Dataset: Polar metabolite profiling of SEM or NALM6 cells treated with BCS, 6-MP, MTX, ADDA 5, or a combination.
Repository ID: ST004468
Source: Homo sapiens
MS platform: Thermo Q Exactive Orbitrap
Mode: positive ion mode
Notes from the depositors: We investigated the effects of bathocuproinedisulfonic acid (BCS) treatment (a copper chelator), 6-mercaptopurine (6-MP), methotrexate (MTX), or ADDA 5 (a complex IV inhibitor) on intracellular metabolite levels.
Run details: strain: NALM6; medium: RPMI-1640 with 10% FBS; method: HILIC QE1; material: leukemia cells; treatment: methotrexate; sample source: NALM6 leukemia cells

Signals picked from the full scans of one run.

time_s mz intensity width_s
580 288.071 4.5e5 16
580 355.097 2.2e5 18
580 335.108 2.1e5 32
580 353.107 1.9e5 37
580 171.040 1.6e5 39
580 218.077 1.6e5 19
580 226.055 1.1e5 13
580 284.097 1.1e5 28
580 102.091 9.2e4 19
580 286.055 9.1e4 13
580 347.060 8.7e4 15
580 497.124 8.5e4 13
581 230.065 7.6e5 47
581 367.098 6.8e5 61
581 368.082 6.1e5 16
581 209.003 3.3e5 21
581 361.086 2.0e5 36
581 340.105 1.3e5 19
581 378.102 1.2e5 52
581 346.076 1.2e5 36
581 403.098 1.1e5 36
581 274.055 9.3e4 8
581 348.092 9.2e4 26
581 148.079 8.8e4 6
583 492.007 1.1e5 18
586 335.073 9.2e5 11
586 371.129 5.9e5 36
586 338.071 2.8e5 48
586 345.056 2.7e5 39
586 448.120 2.7e5 50
586 261.072 2.5e5 11
586 370.167 1.9e5 49
586 519.259 1.8e5 32
586 390.102 1.6e5 21
586 428.384 1.5e5 32
586 481.129 1.5e5 55
586 246.060 1.3e5 42
586 357.055 1.2e5 8
586 387.064 1.1e5 26
586 391.086 1.0e5 15
